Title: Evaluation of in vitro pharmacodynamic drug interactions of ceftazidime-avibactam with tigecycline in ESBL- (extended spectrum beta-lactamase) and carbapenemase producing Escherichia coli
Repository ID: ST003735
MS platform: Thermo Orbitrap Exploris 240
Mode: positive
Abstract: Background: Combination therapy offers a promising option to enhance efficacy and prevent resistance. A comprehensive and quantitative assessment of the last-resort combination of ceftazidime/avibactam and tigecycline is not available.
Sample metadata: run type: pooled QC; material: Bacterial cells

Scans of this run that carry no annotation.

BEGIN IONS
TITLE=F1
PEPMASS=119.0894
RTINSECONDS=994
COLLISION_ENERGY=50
73.0841 100
72.0809 61
94.0174 50
56.0577 44
68.9938 43
64.8912 38
END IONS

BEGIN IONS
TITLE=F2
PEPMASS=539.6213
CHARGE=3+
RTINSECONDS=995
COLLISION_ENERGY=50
228.4237 100
948.5410 23
258.9714 23
732.4002 22
795.3015 21
221.6040 21
END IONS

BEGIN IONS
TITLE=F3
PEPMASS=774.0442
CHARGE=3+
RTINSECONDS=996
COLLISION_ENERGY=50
228.3973 100
753.0472 75
228.4589 66
228.4416 53
753.3885 36
1862.7650 36
1915.4730 36
1033.3994 32
720.6815 31
178.5150 30
228.3356 29
254.7895 29
643.8333 29
1101.1799 28
441.8264 26
END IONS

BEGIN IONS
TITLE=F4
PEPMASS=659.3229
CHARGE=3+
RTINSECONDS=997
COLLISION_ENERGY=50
228.4238 100
911.4454 27
912.4517 24
911.9583 24
1789.7443 22
354.5372 17
205.1228 17
END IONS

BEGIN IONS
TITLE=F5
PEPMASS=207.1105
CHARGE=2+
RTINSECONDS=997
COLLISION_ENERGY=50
228.4173 100
110.0711 96
84.0443 44
84.0809 43
102.0545 17
56.0496 17
146.2496 13
88.0005 13
130.0502 12
310.9391 12
94.5126 11
END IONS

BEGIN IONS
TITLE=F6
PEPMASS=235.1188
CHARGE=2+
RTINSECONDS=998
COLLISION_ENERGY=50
235.1187 100
110.0710 100
228.4059 97
70.0651 34
228.4365 29
439.5352 19
210.5734 18
82.0526 16
105.5113 15
60.1782 15
82.6186 14
83.6107 14
56.4237 14
END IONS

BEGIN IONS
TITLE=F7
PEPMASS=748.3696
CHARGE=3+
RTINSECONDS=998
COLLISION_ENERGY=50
228.4017 100
228.4342 95
877.7847 40
461.1938 39
1087.5907 38
1038.7053 37
437.2694 34
368.9759 32
343.9516 31
END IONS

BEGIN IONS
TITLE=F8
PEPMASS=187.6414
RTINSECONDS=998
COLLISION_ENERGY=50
84.0806 100
70.0650 56
72.0805 24
103.0547 19
END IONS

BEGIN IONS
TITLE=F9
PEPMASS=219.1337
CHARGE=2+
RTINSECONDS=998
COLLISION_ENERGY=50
74.0599 100
86.0963 83
60.0442 71
72.0807 47
228.4274 35
173.1288 26
228.4007 24
132.1019 22
56.0495 20
267.6959 17
358.5172 15
354.6618 14
109.1751 13
51.8065 12
225.3189 12
END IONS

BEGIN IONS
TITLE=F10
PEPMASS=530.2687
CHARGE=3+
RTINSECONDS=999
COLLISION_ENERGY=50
228.4171 100
1095.9307 27
842.1814 22
END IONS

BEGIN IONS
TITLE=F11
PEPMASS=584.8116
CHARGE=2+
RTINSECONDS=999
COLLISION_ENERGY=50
228.4182 100
584.8112 23
605.6658 18
508.5107 17
416.5756 16
591.2172 16
142.9475 15
END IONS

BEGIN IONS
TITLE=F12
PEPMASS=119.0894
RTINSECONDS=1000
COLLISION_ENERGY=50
73.0841 100
53.1712 38
77.7116 36
78.3984 36
97.0780 35
51.8294 30
END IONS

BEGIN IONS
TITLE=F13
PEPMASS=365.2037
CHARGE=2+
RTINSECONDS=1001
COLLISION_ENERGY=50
228.4225 100
84.0808 27
167.9195 17
183.7165 16
79.0946 16
271.4279 15
87.6516 14
130.8298 13
END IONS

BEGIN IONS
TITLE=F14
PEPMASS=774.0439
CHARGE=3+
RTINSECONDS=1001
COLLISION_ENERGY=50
228.4179 100
753.0488 16
952.1757 15
171.0759 13
496.7944 13
END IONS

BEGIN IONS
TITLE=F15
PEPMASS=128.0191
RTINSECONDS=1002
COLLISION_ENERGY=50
82.0650 100
55.0542 32
100.0756 12
END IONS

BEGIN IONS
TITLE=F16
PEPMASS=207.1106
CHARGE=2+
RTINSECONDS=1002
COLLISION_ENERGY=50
228.4176 100
110.0713 89
84.0444 55
84.0810 44
211.8593 16
62.2381 15
106.2976 14
152.0522 13
66.1742 13
END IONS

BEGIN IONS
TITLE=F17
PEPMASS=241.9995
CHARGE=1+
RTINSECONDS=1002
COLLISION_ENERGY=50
84.0807 100
225.1594 74
86.0966 44
141.1028 39
218.9840 36
113.1073 32
197.1648 29
85.0397 27
END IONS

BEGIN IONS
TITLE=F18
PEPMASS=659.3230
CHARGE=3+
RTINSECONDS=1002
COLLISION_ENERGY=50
228.4211 100
911.4454 58
229.3173 30
426.0622 30
200.0639 30
209.9975 29
END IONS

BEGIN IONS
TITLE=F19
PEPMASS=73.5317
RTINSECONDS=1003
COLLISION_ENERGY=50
56.0494 100
57.0334 41
56.0576 33
52.4858 9
45.7257 8
63.9038 8
END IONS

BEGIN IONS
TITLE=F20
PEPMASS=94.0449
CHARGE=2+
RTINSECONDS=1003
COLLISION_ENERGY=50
71.0290 100
62.0237 73
82.5370 18
73.5316 17
71.5296 11
59.5210 7
82.0138 7
50.5159 7
62.5246 6
80.0344 6
149.2952 4
END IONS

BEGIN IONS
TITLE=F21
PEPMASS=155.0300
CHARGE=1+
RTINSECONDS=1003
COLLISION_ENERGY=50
86.0087 100
86.0963 84
84.0807 70
67.9981 43
114.0036 40
140.0351 39
50.0042 34
END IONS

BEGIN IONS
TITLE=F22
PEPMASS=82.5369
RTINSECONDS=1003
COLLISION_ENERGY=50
55.0544 100
41.6826 86
41.5296 86
44.5227 81
53.6198 78
END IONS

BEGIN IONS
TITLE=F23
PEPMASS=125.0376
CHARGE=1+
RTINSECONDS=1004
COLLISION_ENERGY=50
84.0114 100
42.9848 89
102.0223 50
END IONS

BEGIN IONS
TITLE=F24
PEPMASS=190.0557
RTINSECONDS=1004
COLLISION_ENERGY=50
97.0137 100
162.5112 47
89.8444 43
70.4850 40
65.1284 38
66.7237 38
END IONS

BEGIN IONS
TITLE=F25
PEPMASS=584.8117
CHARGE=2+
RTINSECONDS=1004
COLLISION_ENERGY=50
228.4102 100
228.3880 27
536.5638 21
228.4566 20
247.8228 19
END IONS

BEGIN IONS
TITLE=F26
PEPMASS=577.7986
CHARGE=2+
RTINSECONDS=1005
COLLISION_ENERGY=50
228.4175 100
159.5016 18
328.2755 17
304.4117 17
END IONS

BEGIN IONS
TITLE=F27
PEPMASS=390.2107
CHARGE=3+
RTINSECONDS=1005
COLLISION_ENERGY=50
228.4051 100
228.4357 47
1153.9471 26
216.8195 24
593.7771 22
290.6693 22
643.8199 21
165.1529 20
222.0141 19
END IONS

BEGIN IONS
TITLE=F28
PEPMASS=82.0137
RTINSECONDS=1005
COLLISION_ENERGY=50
42.3122 100
64.5620 90
48.2604 89
73.8056 86
46.0046 83
END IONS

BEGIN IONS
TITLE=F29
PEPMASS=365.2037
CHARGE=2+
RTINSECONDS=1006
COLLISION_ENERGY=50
228.4096 100
84.0808 69
127.0864 45
447.2342 41
101.0801 27
337.8502 25
91.5236 24
243.6750 23
404.2035 22
144.4919 22
190.1869 21
END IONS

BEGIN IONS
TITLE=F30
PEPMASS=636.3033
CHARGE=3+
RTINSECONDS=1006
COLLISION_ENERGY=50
228.4210 100
731.1915 28
767.8940 28
801.9167 25
163.8940 24
230.5476 23
END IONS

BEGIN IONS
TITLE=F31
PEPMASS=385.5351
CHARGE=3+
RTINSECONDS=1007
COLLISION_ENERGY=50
228.4146 100
1008.8621 31
228.4402 26
276.0486 24
856.6216 23
148.0686 23
214.2466 22
307.4551 21
END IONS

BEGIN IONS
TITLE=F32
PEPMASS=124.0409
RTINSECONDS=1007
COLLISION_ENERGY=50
83.0145 100
41.9879 82
101.0256 64
97.0385 62
END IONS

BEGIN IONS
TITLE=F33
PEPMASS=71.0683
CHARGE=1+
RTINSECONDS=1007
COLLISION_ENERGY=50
71.0683 100
52.8326 9
46.5089 6
53.1265 6
END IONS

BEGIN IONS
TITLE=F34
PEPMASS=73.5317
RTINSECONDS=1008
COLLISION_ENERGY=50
56.0493 100
57.0334 46
56.0575 28
57.0305 9
63.3633 8
END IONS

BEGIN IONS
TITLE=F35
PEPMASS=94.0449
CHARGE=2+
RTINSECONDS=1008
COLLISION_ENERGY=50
71.0290 100
62.0237 70
82.5370 26
73.5316 21
59.5211 9
50.5159 9
71.5296 7
80.0348 5
56.0827 5
128.7749 5
82.0138 5
62.5246 5
51.6995 5
101.5783 5
72.7918 4
107.3537 4
96.3189 4
145.1343 4
END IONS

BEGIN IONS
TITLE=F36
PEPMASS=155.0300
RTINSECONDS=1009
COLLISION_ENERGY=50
86.0967 100
84.0810 86
114.0038 56
86.0088 52
95.1049 45
48.0048 42
51.9379 39
END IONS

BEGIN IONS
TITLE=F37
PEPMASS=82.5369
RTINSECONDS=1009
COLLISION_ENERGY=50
48.1905 100
44.6743 95
63.5301 94
END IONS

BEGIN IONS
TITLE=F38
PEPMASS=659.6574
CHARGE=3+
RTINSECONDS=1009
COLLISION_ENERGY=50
228.4012 100
228.4335 97
END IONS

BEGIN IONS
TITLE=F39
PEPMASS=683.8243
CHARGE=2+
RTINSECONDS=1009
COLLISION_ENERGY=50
228.4108 100
485.7488 27
369.8760 22
573.2968 21
518.2551 20
277.8534 19
821.0205 19
248.8840 18
641.2355 18
436.8084 17
349.9092 17
END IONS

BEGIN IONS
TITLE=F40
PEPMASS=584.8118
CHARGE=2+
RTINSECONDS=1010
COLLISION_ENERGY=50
228.4311 100
584.8145 70
228.4000 63
123.5466 37
END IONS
